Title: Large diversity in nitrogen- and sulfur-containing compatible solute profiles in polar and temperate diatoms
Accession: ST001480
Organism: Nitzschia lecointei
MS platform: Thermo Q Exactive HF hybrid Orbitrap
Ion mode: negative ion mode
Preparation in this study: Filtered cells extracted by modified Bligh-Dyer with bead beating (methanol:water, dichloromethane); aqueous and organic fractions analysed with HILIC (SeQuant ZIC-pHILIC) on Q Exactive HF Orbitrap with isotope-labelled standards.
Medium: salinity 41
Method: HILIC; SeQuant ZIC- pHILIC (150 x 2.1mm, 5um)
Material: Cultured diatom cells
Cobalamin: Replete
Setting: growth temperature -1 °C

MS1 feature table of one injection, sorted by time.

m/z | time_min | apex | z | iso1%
107.024 | 15.61 | 5.5e5 | - | -
123.055 | 15.61 | 5.4e5 | - | -
121.040 | 15.61 | 4.5e5 | - | -
175.062 | 15.61 | 4.5e5 | - | -
107.043 | 15.61 | 4.1e5 | - | -
125.035 | 15.61 | 3.9e5 | - | -
108.019 | 15.61 | 3.9e5 | - | -
137.035 | 15.61 | 2.8e5 | - | -
144.056 | 15.61 | 2.5e5 | - | -
100.003 | 15.61 | 1.1e5 | - | -
135.067 | 15.61 | 1.0e5 | - | -
216.089 | 15.62 | 1.8e5 | - | -
198.078 | 15.64 | 1.9e5 | - | -
88.987 | 15.64 | 1.5e5 | - | -
174.067 | 15.64 | 1.3e5 | - | -
191.094 | 15.65 | 1.3e5 | - | -
143.107 | 15.65 | 1.3e5 | - | -
122.035 | 15.67 | 6.7e5 | - | -
82.040 | 15.67 | 6.0e5 | - | -
72.008 | 15.67 | 1.3e5 | - | -
60.979 | 15.68 | 3.0e5 | - | -
138.066 | 15.68 | 2.8e5 | - | -
111.019 | 15.68 | 2.7e5 | - | -
91.021 | 15.68 | 1.1e5 | - | -
214.081 | 15.70 | 2.3e5 | - | -
64.000 | 15.70 | 1.5e5 | - | -
164.046 | 15.70 | 1.5e5 | - | -
88.003 | 15.70 | 1.5e5 | - | -
206.163 | 15.70 | 1.2e5 | - | -
95.024 | 15.72 | 4.9e5 | - | -
171.067 | 15.72 | 4.9e5 | - | -
159.067 | 15.72 | 4.7e5 | - | -
149.046 | 15.72 | 3.4e5 | - | -
92.049 | 15.72 | 2.9e5 | - | -
173.046 | 15.72 | 2.2e5 | - | -
135.055 | 15.72 | 1.8e5 | - | -
110.043 | 15.72 | 1.4e5 | - | -
228.089 | 15.72 | 1.1e5 | - | -
148.952 | 15.76 | 9.1e4 | - | -
61.017 | 15.78 | 5.4e5 | - | -
61.027 | 15.78 | 3.1e5 | - | -
115.075 | 15.81 | 1.4e5 | - | -
116.933 | 15.81 | 7.6e4 | - | -
65.997 | 15.83 | 4.9e5 | - | -
110.035 | 15.83 | 4.6e5 | - | -
133.051 | 15.83 | 4.5e5 | - | -
202.073 | 15.83 | 2.5e5 | - | -
96.056 | 15.83 | 2.5e5 | - | -
156.942 | 15.84 | 1.3e5 | - | -
124.051 | 15.86 | 5.3e5 | - | -
125.035 | 15.86 | 3.4e5 | - | -
162.067 | 15.86 | 3.3e5 | - | -
97.040 | 15.86 | 3.1e5 | - | -
67.029 | 15.86 | 2.4e5 | - | -
146.072 | 15.86 | 2.2e5 | - | -
84.008 | 15.86 | 1.7e5 | - | -
94.029 | 15.86 | 1.3e5 | - | -
133.059 | 15.86 | 1.2e5 | - | -
191.057 | 15.86 | 9.7e4 | - | -
95.979 | 15.87 | 1.5e5 | - | -
115.039 | 15.87 | 1.3e5 | - | -
173.083 | 15.90 | 2.1e5 | - | -
164.046 | 15.90 | 1.6e5 | - | -
130.040 | 15.94 | 7.3e5 | - | -
134.035 | 15.94 | 6.8e5 | - | -
60.967 | 15.94 | 6.3e5 | - | -
119.024 | 15.94 | 3.3e5 | - | -
116.024 | 15.94 | 3.1e5 | - | -
60.957 | 15.94 | 2.6e5 | - | -
93.008 | 15.94 | 2.6e5 | - | -
172.062 | 15.94 | 2.3e5 | - | -
227.450 | 15.94 | 2.0e5 | - | -
184.062 | 15.94 | 1.7e5 | - | -
201.078 | 15.94 | 1.6e5 | - | -
166.062 | 15.94 | 1.6e5 | - | -
127.050 | 15.94 | 1.5e5 | - | -
117.019 | 15.94 | 1.2e5 | - | -
72.008 | 15.95 | 1.4e5 | - | -
206.163 | 15.97 | 9.5e4 | - | -
171.012 | 15.98 | 9.9e4 | - | -
237.125 | 16.00 | 1.9e5 | - | -
146.024 | 16.00 | 1.4e5 | - | -
114.935 | 16.01 | 1.7e5 | - | -
61.004 | 16.03 | 2.5e5 | - | -
148.952 | 16.03 | 1.0e5 | - | -
186.078 | 16.05 | 3.5e5 | - | -
146.035 | 16.05 | 2.0e5 | - | -
150.066 | 16.06 | 4.3e5 | - | -
259.023 | 16.06 | 1.2e5 | - | -
115.039 | 16.06 | 1.2e5 | - | -
72.992 | 16.08 | 1.3e5 | - | -
100.039 | 16.08 | 9.4e4 | - | -
112.998 | 16.09 | 1.4e5 | - | -
89.023 | 16.09 | 1.2e5 | - | -
61.027 | 16.11 | 3.4e5 | - | -
143.107 | 16.11 | 1.2e5 | - | -
61.004 | 16.12 | 3.3e5 | - | -
115.075 | 16.12 | 1.1e5 | - | -
101.060 | 16.12 | 1.1e5 | - | -
61.016 | 16.14 | 7.2e5 | - | -
131.082 | 16.14 | 1.7e5 | - | -
123.901 | 16.14 | 1.5e5 | - | -
214.081 | 16.16 | 2.1e5 | - | -
114.055 | 16.16 | 1.6e5 | - | -
117.018 | 16.16 | 1.2e5 | - | -
60.869 | 16.17 | 6.8e5 | - | -
111.055 | 16.17 | 3.6e5 | - | -
113.023 | 16.17 | 9.8e4 | - | -
157.051 | 16.19 | 6.7e5 | - | -
159.067 | 16.19 | 5.4e5 | - | -
133.051 | 16.19 | 4.3e5 | - | -
198.078 | 16.19 | 3.3e5 | - | -
146.072 | 16.19 | 3.0e5 | - | -
144.056 | 16.19 | 2.9e5 | - | -
202.073 | 16.19 | 2.9e5 | - | -
133.040 | 16.19 | 2.8e5 | - | -
173.083 | 16.19 | 2.5e5 | - | -
160.051 | 16.19 | 2.5e5 | - | -
172.062 | 16.19 | 2.2e5 | - | -
190.073 | 16.19 | 2.1e5 | - | -
187.062 | 16.19 | 2.0e5 | - | -
96.056 | 16.19 | 1.8e5 | - | -
119.024 | 16.19 | 1.7e5 | - | -
87.019 | 16.19 | 1.4e5 | - | -
94.029 | 16.19 | 1.4e5 | - | -
110.043 | 16.19 | 1.2e5 | - | -
283.637 | 16.20 | 9.5e4 | - | -
228.070 | 16.22 | 1.1e5 | - | -
161.083 | 16.23 | 1.0e5 | - | -
60.957 | 16.25 | 3.5e5 | - | -
65.997 | 16.25 | 2.6e5 | - | -
184.062 | 16.25 | 1.7e5 | - | -
134.071 | 16.25 | 1.7e5 | - | -
140.046 | 16.25 | 1.5e5 | - | -
110.024 | 16.25 | 1.2e5 | - | -
60.973 | 16.28 | 1.8e5 | - | -
139.050 | 16.28 | 1.1e5 | - | -
96.969 | 16.30 | 2.2e5 | - | -
115.039 | 16.30 | 1.4e5 | - | -
176.932 | 16.30 | 8.0e4 | - | -
337.907 | 16.31 | 1.7e5 | - | -
73.028 | 16.31 | 1.4e5 | - | -
171.012 | 16.33 | 1.1e5 | - | -
111.008 | 16.35 | 1.3e5 | - | -
249.970 | 16.35 | 1.3e5 | - | -
213.087 | 16.35 | 1.2e5 | - | -
91.021 | 16.35 | 1.0e5 | - | -
166.062 | 16.36 | 1.3e5 | - | -
114.935 | 16.38 | 1.5e5 | - | -
137.940 | 16.38 | 1.4e5 | - | -
161.045 | 16.41 | 2.9e5 | - | -
117.018 | 16.41 | 1.3e5 | - | -
61.004 | 16.42 | 2.9e5 | - | -
61.011 | 16.42 | 1.4e5 | - | -
60.975 | 16.42 | 1.4e5 | - | -
157.051 | 16.44 | 3.3e5 | - | -
149.046 | 16.44 | 2.5e5 | - | -
176.932 | 16.44 | 1.4e5 | - | -
100.039 | 16.44 | 1.2e5 | - | -
164.046 | 16.44 | 9.0e4 | - | -
105.045 | 16.46 | 6.0e5 | - | -
92.024 | 16.46 | 5.6e5 | - | -
134.035 | 16.46 | 5.1e5 | - | -
163.062 | 16.46 | 4.8e5 | - | -
123.055 | 16.46 | 4.5e5 | - | -
95.024 | 16.46 | 4.2e5 | - | -
186.078 | 16.46 | 3.9e5 | - | -
189.078 | 16.46 | 2.7e5 | - | -
177.078 | 16.46 | 2.2e5 | - | -
144.056 | 16.46 | 1.9e5 | - | -
113.023 | 16.46 | 1.3e5 | - | -
96.056 | 16.46 | 1.2e5 | - | -
135.055 | 16.46 | 9.5e4 | - | -
237.124 | 16.47 | 1.5e5 | - | -
94.029 | 16.47 | 1.4e5 | - | -
166.062 | 16.47 | 1.2e5 | - | -
259.023 | 16.47 | 1.1e5 | - | -
72.992 | 16.47 | 1.1e5 | - | -
137.940 | 16.49 | 1.4e5 | - | -
60.979 | 16.50 | 2.4e5 | - | -
209.030 | 16.50 | 1.4e5 | - | -
95.979 | 16.50 | 1.2e5 | - | -
110.024 | 16.50 | 1.2e5 | - | -
115.075 | 16.52 | 1.3e5 | - | -
90.009 | 16.55 | 2.7e5 | - | -
66.009 | 16.57 | 6.8e5 | - | -
122.035 | 16.57 | 5.5e5 | - | -
65.997 | 16.57 | 4.2e5 | - | -
108.019 | 16.57 | 3.9e5 | - | -
99.019 | 16.57 | 3.8e5 | - | -
61.027 | 16.57 | 3.0e5 | - | -
93.008 | 16.57 | 2.8e5 | - | -
97.040 | 16.57 | 2.8e5 | - | -
113.035 | 16.57 | 1.7e5 | - | -
87.019 | 16.57 | 1.5e5 | - | -
173.046 | 16.57 | 1.5e5 | - | -
133.040 | 16.57 | 1.4e5 | - | -
85.028 | 16.57 | 1.4e5 | - | -
138.030 | 16.57 | 1.3e5 | - | -
134.071 | 16.57 | 1.3e5 | - | -
143.107 | 16.60 | 1.0e5 | - | -
60.979 | 16.63 | 3.2e5 | - | -
111.008 | 16.63 | 9.7e4 | - | -
99.008 | 16.64 | 1.0e5 | - | -
84.008 | 16.68 | 1.9e5 | - | -
238.892 | 16.68 | 1.5e5 | - | -
191.019 | 16.68 | 1.0e5 | - | -
214.082 | 16.71 | 2.5e5 | - | -
188.954 | 16.72 | 1.1e5 | - | -
91.021 | 16.72 | 1.0e5 | - | -
130.040 | 16.74 | 7.2e5 | - | -
60.869 | 16.74 | 6.5e5 | - | -
163.062 | 16.74 | 6.5e5 | - | -
92.024 | 16.74 | 6.5e5 | - | -
121.051 | 16.74 | 6.4e5 | - | -
122.035 | 16.74 | 5.9e5 | - | -
157.051 | 16.74 | 5.3e5 | - | -
118.040 | 16.74 | 5.2e5 | - | -
172.062 | 16.74 | 2.9e5 | - | -
160.051 | 16.74 | 2.7e5 | - | -
177.078 | 16.74 | 2.6e5 | - | -
171.011 | 16.74 | 1.4e5 | - | -
129.018 | 16.74 | 1.2e5 | - | -
61.115 | 16.75 | 6.7e5 | - | -
80.011 | 16.75 | 1.2e5 | - | -
60.973 | 16.77 | 1.8e5 | - | -
206.163 | 16.77 | 1.1e5 | - | -
60.947 | 16.79 | 3.9e5 | - | -
73.028 | 16.79 | 1.1e5 | - | -
61.017 | 16.83 | 4.6e5 | - | -
176.932 | 16.83 | 2.1e5 | - | -
117.018 | 16.83 | 1.6e5 | - | -
133.051 | 16.85 | 4.5e5 | - | -
186.078 | 16.85 | 4.4e5 | - | -
175.062 | 16.85 | 4.3e5 | - | -
189.078 | 16.85 | 4.0e5 | - | -
111.019 | 16.85 | 2.4e5 | - | -
173.046 | 16.85 | 2.4e5 | - | -
123.019 | 16.85 | 2.4e5 | - | -
146.072 | 16.85 | 2.3e5 | - | -
198.078 | 16.85 | 2.3e5 | - | -
166.062 | 16.85 | 2.0e5 | - | -
116.024 | 16.85 | 1.8e5 | - | -
72.992 | 16.85 | 1.4e5 | - | -
114.055 | 16.86 | 1.5e5 | - | -
84.008 | 16.86 | 1.1e5 | - | -
60.957 | 16.90 | 2.6e5 | - | -
61.027 | 16.91 | 2.8e5 | - | -
114.935 | 16.91 | 1.6e5 | - | -
228.070 | 16.91 | 1.1e5 | - | -
112.998 | 16.93 | 1.3e5 | - | -
246.930 | 16.93 | 1.1e5 | - | -
113.023 | 16.94 | 1.4e5 | - | -
143.107 | 16.94 | 1.4e5 | - | -
95.979 | 16.94 | 1.2e5 | - | -
188.954 | 16.96 | 1.2e5 | - | -
237.125 | 16.96 | 8.5e4 | - | -
157.123 | 16.98 | 2.0e5 | - | -
98.955 | 16.98 | 1.4e5 | - | -
72.008 | 16.98 | 1.3e5 | - | -
85.028 | 16.98 | 1.2e5 | - | -
134.981 | 16.98 | 1.1e5 | - | -
94.029 | 16.99 | 1.5e5 | - | -
115.039 | 16.99 | 1.3e5 | - | -
159.029 | 16.99 | 1.2e5 | - | -
115.075 | 16.99 | 1.1e5 | - | -
61.009 | 17.01 | 1.5e5 | - | -
201.078 | 17.01 | 1.4e5 | - | -
191.019 | 17.01 | 1.1e5 | - | -
60.967 | 17.02 | 7.3e5 | - | -
280.906 | 17.04 | 7.9e4 | - | -
147.067 | 17.06 | 2.6e5 | - | -
138.019 | 17.06 | 1.2e5 | - | -
123.901 | 17.06 | 1.2e5 | - | -
118.040 | 17.07 | 6.6e5 | - | -
107.024 | 17.07 | 4.2e5 | - | -
121.040 | 17.07 | 4.0e5 | - | -
90.009 | 17.07 | 4.0e5 | - | -
187.062 | 17.07 | 2.8e5 | - | -
93.008 | 17.07 | 2.6e5 | - | -
227.451 | 17.07 | 2.3e5 | - | -
137.035 | 17.07 | 2.3e5 | - | -
160.051 | 17.07 | 2.0e5 | - | -
116.024 | 17.07 | 1.9e5 | - | -
216.089 | 17.07 | 1.8e5 | - | -
133.040 | 17.07 | 1.6e5 | - | -
210.078 | 17.07 | 1.5e5 | - | -
139.050 | 17.07 | 1.4e5 | - | -
156.056 | 17.07 | 1.0e5 | - | -
150.030 | 17.07 | 9.8e4 | - | -
61.027 | 17.09 | 3.2e5 | - | -
115.039 | 17.14 | 1.5e5 | - | -
190.975 | 17.14 | 1.3e5 | - | -
60.869 | 17.17 | 6.0e5 | - | -
101.023 | 17.18 | 2.7e5 | - | -
80.011 | 17.18 | 1.5e5 | - | -
115.075 | 17.20 | 1.2e5 | - | -
121.029 | 17.22 | 2.2e5 | - | -
114.055 | 17.23 | 1.5e5 | - | -
137.940 | 17.23 | 9.6e4 | - | -
120.056 | 17.25 | 7.3e5 | - | -
121.051 | 17.25 | 6.9e5 | - | -
107.024 | 17.25 | 5.8e5 | - | -
124.051 | 17.25 | 5.6e5 | - | -
110.035 | 17.25 | 5.5e5 | - | -
123.055 | 17.25 | 5.2e5 | - | -
118.040 | 17.25 | 5.1e5 | - | -
108.019 | 17.25 | 4.9e5 | - | -
111.055 | 17.25 | 4.7e5 | - | -
65.997 | 17.25 | 4.5e5 | - | -
138.066 | 17.25 | 4.1e5 | - | -
175.062 | 17.25 | 3.8e5 | - | -
147.067 | 17.25 | 3.6e5 | - | -
113.035 | 17.25 | 2.3e5 | - | -
94.029 | 17.25 | 2.0e5 | - | -
108.056 | 17.25 | 1.7e5 | - | -
60.973 | 17.25 | 1.5e5 | - | -
88.003 | 17.25 | 1.0e5 | - | -
61.027 | 17.28 | 3.4e5 | - | -
60.978 | 17.30 | 2.6e5 | - | -
141.001 | 17.30 | 1.6e5 | - | -
188.954 | 17.30 | 1.4e5 | - | -
61.003 | 17.31 | 3.5e5 | - | -
95.979 | 17.31 | 1.2e5 | - | -
222.915 | 17.31 | 1.1e5 | - | -
166.054 | 17.33 | 1.7e5 | - | -
73.028 | 17.33 | 1.2e5 | - | -
157.012 | 17.33 | 1.2e5 | - | -
99.008 | 17.34 | 1.3e5 | - | -
123.901 | 17.34 | 1.3e5 | - | -
249.970 | 17.34 | 1.2e5 | - | -
91.021 | 17.34 | 1.1e5 | - | -
118.040 | 17.36 | 5.9e5 | - | -
121.051 | 17.36 | 5.9e5 | - | -
171.067 | 17.36 | 5.2e5 | - | -
130.040 | 17.36 | 5.2e5 | - | -
157.051 | 17.36 | 4.9e5 | - | -
162.067 | 17.36 | 3.8e5 | - | -
189.078 | 17.36 | 3.7e5 | - | -
93.008 | 17.36 | 3.5e5 | - | -
202.073 | 17.36 | 3.5e5 | - | -
119.024 | 17.36 | 3.1e5 | - | -
190.073 | 17.36 | 2.7e5 | - | -
146.072 | 17.36 | 2.6e5 | - | -
152.046 | 17.36 | 2.3e5 | - | -
172.062 | 17.36 | 2.1e5 | - | -
173.046 | 17.36 | 2.0e5 | - | -
198.078 | 17.36 | 2.0e5 | - | -
139.050 | 17.36 | 1.9e5 | - | -
144.056 | 17.36 | 1.9e5 | - | -
150.030 | 17.36 | 1.7e5 | - | -
61.005 | 17.38 | 2.8e5 | - | -
111.008 | 17.38 | 1.3e5 | - | -
60.869 | 17.39 | 5.3e5 | - | -
227.448 | 17.41 | 2.0e5 | - | -
87.019 | 17.41 | 1.6e5 | - | -
140.046 | 17.41 | 1.2e5 | - | -
165.040 | 17.44 | 1.2e5 | - | -
61.004 | 17.45 | 2.2e5 | - | -
61.017 | 17.47 | 5.8e5 | - | -
115.075 | 17.47 | 1.4e5 | - | -
214.080 | 17.49 | 2.6e5 | - | -
111.008 | 17.49 | 1.2e5 | - | -
98.955 | 17.50 | 1.5e5 | - | -
88.003 | 17.50 | 1.3e5 | - | -
206.952 | 17.50 | 1.3e5 | - | -
80.964 | 17.54 | 7.4e5 | - | -
81.045 | 17.54 | 7.3e5 | - | -
82.040 | 17.54 | 7.1e5 | - | -
95.024 | 17.54 | 6.5e5 | - | -
107.024 | 17.54 | 6.5e5 | - | -
65.997 | 17.54 | 6.3e5 | - | -
150.067 | 17.54 | 5.9e5 | - | -
108.019 | 17.54 | 5.2e5 | - | -
93.008 | 17.54 | 4.9e5 | - | -
162.067 | 17.54 | 4.4e5 | - | -
111.055 | 17.54 | 4.3e5 | - | -
99.019 | 17.54 | 4.2e5 | - | -
121.040 | 17.54 | 3.7e5 | - | -
125.035 | 17.54 | 3.7e5 | - | -
147.067 | 17.54 | 3.5e5 | - | -
187.062 | 17.54 | 2.5e5 | - | -
173.083 | 17.54 | 2.3e5 | - | -
96.056 | 17.54 | 2.3e5 | - | -
202.073 | 17.54 | 1.9e5 | - | -
110.043 | 17.54 | 1.7e5 | - | -
108.039 | 17.54 | 1.7e5 | - | -
143.107 | 17.55 | 1.6e5 | - | -
100.003 | 17.55 | 7.8e4 | - | -
175.062 | 17.57 | 4.6e5 | - | -
249.970 | 17.57 | 1.2e5 | - | -
133.059 | 17.57 | 1.1e5 | - | -
91.021 | 17.57 | 8.1e4 | - | -
157.123 | 17.58 | 1.9e5 | - | -
133.984 | 17.58 | 1.3e5 | - | -
180.958 | 17.60 | 3.1e5 | - | -
61.027 | 17.61 | 3.2e5 | - | -
60.869 | 17.63 | 5.9e5 | - | -
134.981 | 17.63 | 8.1e4 | - | -
72.008 | 17.65 | 1.8e5 | - | -
